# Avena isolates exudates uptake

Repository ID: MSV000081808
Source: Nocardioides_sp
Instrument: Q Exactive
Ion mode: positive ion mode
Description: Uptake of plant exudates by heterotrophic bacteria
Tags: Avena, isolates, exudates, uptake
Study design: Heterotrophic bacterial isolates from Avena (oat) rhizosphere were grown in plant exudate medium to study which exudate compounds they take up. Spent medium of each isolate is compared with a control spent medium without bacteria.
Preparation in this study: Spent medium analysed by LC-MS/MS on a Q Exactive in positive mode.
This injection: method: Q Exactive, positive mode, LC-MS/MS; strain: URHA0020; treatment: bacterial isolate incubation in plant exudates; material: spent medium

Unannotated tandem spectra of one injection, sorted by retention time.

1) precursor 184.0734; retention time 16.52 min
# Strong
86.0973,184.0740
# Medium
60.0819,125.0005

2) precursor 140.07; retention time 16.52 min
# Strong
74.0975,140.0687
# Medium
98.9759,116.9865,134.9969
# Weak
62.0401,71.9530,77.0507,113.1292,114.0897,121.1182

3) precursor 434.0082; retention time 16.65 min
# Strong
104.9931,186.9960
# Medium
268.9991
# Weak
105.9963,187.9995

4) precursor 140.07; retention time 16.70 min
# Strong
74.0974,140.0688
# Medium
98.9762,116.9866,134.9967
# Weak
53.9252,67.9695,112.0413

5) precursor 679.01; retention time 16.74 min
# Strong
104.9930,186.9958,268.9990
# Weak
270.0054,402.0410,433.0052,515.0070,551.3870

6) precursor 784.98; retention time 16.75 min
# Strong
128.9539,292.9601
# Medium
374.9633,456.9670,538.9704,620.9722,702.9758
# Weak
186.9956,268.9986,293.9641,398.9250,480.9306,784.9825

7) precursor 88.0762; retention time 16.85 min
# Strong
70.0661,88.0766
# Medium
72.0817
# Weak
71.0696,72.0454

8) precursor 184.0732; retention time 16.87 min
# Strong
86.0973,184.0741
# Medium
60.0818,125.0002

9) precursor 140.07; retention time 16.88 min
# Strong
74.0975,140.0687
# Medium
98.9764,116.9866,134.9971
# Weak
65.9450,93.0914

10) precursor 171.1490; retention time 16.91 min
# Strong
72.0454,89.0718,171.1494
# Weak
59.0012,148.9878

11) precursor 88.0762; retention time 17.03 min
# Strong
70.0661,72.0818,88.0766
# Weak
72.0455

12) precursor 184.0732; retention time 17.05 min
# Strong
86.0973,184.0739
# Medium
60.0819,125.0005
# Weak
133.0453

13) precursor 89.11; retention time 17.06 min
# Strong
72.0818
# Medium
70.0661,72.0453

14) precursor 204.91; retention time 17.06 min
# Strong
149.0238,164.9211
# Medium
57.0710,146.9822
# Weak
62.9827,86.0970,116.0532,134.9544

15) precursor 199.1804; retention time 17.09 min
# Strong
74.0975,100.0764
# Medium
69.0708,111.1177,199.1813
# Weak
84.0817,97.9760,179.1290

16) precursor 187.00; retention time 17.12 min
# Strong
88.0225,104.9930
# Weak
83.0865,105.0489

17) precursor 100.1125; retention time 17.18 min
# Strong
55.0554,59.0615,83.0865
# Medium
100.1130
# Weak
66.0604

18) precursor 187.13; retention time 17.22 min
# Strong
88.0224,104.9930,187.1269
# Medium
83.0864
# Weak
110.0594

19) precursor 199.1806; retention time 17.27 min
# Strong
74.0974
# Medium
69.0709,100.0763,111.1176,199.1809
# Weak
95.0608,175.9859

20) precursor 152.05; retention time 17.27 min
# Strong
58.0662,59.0741,152.0478
# Weak
65.9211,143.1549

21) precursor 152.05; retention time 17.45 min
# Strong
58.0662,59.0740,152.0480
# Weak
63.0074,75.9085,150.1226

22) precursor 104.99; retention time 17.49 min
# Strong
60.0818,70.0661,88.0765
# Medium
58.0662

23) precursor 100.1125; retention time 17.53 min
# Strong
59.0615,83.0865
# Medium
55.0553,100.1130
# Weak
56.9659

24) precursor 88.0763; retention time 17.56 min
# Strong
70.0661,88.0765
# Medium
72.0818
# Weak
72.0454

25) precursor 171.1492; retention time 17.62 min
# Strong
72.0453,89.0718,171.1496
# Weak
83.0864,167.9503

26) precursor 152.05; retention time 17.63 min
# Strong
58.0663,59.0740,152.0478
# Weak
80.0460

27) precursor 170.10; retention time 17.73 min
# Strong
72.0453,89.0718,170.0965
# Weak
80.9067,83.0864

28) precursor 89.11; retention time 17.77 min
# Strong
72.0818
# Medium
70.0661,72.0454
# Weak
71.0695

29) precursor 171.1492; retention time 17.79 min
# Strong
72.0454,89.0718,171.1496
# Medium
83.0864
# Weak
52.0810

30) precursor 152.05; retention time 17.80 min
# Strong
58.0663,59.0740,152.0477
# Weak
74.0290,110.9883

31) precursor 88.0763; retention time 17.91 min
# Strong
70.0661,88.0766
# Medium
72.0818
# Weak
72.0454

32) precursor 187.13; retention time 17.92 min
# Strong
88.0224,187.1270
# Medium
83.0863
# Weak
74.9763,104.9927,142.0684

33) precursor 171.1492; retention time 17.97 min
# Strong
72.0454,89.0718,171.1499
# Medium
83.0864

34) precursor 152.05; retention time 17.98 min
# Strong
58.0662,59.0741,152.0480
# Weak
147.0220

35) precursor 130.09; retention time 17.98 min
# Strong
84.0817
# Medium
62.9830,130.0869
# Weak
57.0346,114.9619

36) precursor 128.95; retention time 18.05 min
# Strong
62.9827,84.0816
# Medium
112.0761
# Weak
63.0337

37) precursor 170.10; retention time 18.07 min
# Strong
72.0455,89.0718,170.0972
# Weak
83.0866

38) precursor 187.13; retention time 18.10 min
# Strong
88.0224,187.1266
# Medium
83.0868
# Weak
88.8628,104.9934,109.1321,116.0595,158.0844

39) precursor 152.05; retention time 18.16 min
# Strong
58.0662,59.0740,152.0479
# Weak
92.0860,112.1182

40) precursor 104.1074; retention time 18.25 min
# Strong
104.1078
# Medium
58.0663,60.0818
# Weak
70.0660

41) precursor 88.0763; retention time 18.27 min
# Strong
70.0662,88.0766
# Medium
72.0818
# Weak
72.0454

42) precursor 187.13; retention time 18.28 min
# Strong
88.0224
# Medium
83.0864,187.1266
# Weak
92.0232,104.9933,105.0489,116.1329

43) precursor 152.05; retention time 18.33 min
# Strong
58.0663,59.0740,152.0478
# Weak
51.0777,51.9729,125.0799

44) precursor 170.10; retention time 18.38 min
# Strong
72.0455,89.0718,170.0975
# Weak
65.9053

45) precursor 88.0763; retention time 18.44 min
# Strong
70.0662,88.0766
# Medium
72.0818
# Weak
72.0454

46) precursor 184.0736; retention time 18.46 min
# Strong
86.0973,184.0740
# Medium
60.0819,125.0005

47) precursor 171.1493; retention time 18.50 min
# Strong
72.0454,89.0718,171.1497
# Medium
83.0864
# Weak
58.8876

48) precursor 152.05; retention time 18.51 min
# Strong
58.0662,59.0740,152.0478
# Weak
98.9470

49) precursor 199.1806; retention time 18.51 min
# Strong
74.0975
# Medium
69.0710,100.0765,111.1176,199.1807
# Weak
63.9042,175.9853

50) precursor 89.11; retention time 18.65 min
# Strong
72.0817
# Medium
70.0661,72.0453
# Weak
71.0694

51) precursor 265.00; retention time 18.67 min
# Strong
223.9784,241.9880
# Medium
256.0040
# Weak
197.0731,198.1637

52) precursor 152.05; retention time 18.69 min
# Strong
58.0663,59.0741,152.0479
# Weak
100.0036

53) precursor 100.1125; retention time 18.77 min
# Strong
55.0554,59.0615,83.0864
# Medium
100.1129

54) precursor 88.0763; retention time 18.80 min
# Strong
70.0661,88.0766
# Medium
72.0818
# Weak
72.0453

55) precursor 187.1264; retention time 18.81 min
# Strong
88.0225
# Medium
83.0864,187.1266
# Weak
59.9915,166.1595

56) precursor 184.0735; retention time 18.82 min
# Strong
86.0973,125.0006,184.0739
# Medium
60.0818
# Weak
122.9868

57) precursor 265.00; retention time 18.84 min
# Strong
223.9779,241.9877,256.0034
# Weak
77.0518

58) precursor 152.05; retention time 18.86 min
# Strong
58.0662,59.0740,152.0477
# Weak
65.3430,74.4433,127.6909

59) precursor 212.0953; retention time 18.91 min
# Strong
212.0960
# Medium
88.0768,90.0924
# Weak
64.9275,148.1149,148.8240,152.8516,174.1291

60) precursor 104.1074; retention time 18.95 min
# Strong
104.1078
# Medium
58.0663,60.0819
# Weak
70.0663,88.0768

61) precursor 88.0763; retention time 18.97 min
# Strong
70.0661,88.0766
# Medium
72.0818
# Weak
72.0455

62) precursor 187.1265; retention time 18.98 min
# Strong
88.0224
# Medium
83.0865,187.1265
# Weak
67.0380,142.8292

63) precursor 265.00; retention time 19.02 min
# Strong
223.9769,241.9881
# Medium
256.0037
# Weak
83.9229,216.0661

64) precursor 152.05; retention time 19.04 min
# Strong
58.0663,59.0740,152.0477
# Weak
51.1692,51.7085,65.5273,72.8398,99.5127,126.7221

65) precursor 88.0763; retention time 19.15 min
# Strong
70.0661,88.0765
# Medium
72.0818
# Weak
72.0454

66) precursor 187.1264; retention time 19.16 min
# Strong
88.0224
# Medium
83.0865,187.1264
# Weak
174.1774

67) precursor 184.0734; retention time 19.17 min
# Strong
86.0973,184.0739
# Medium
60.0819,125.0003

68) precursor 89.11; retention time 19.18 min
# Strong
72.0817
# Medium
70.0661,72.0454

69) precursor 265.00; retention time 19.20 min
# Strong
223.9775,241.9880,265.0037
# Medium
256.0032
# Weak
57.9129,79.8995,91.1044,135.1405,138.0866,179.0141,181.8809,232.8958

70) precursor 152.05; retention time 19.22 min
# Strong
58.0662,59.0740,152.0477
# Weak
86.0315,107.1427

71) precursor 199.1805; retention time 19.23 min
# Strong
74.0974
# Medium
69.0710,100.0765,111.1178,199.1813

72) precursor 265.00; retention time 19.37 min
# Strong
223.9773,241.9882,256.0037,265.0038
# Weak
57.0715,60.9053,66.0772,166.8759

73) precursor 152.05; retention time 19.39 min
# Strong
58.0661,59.0740,152.0478
# Weak
89.0604

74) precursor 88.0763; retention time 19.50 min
# Strong
70.0661,88.0765
# Medium
72.0817
# Weak
68.0505,72.0454
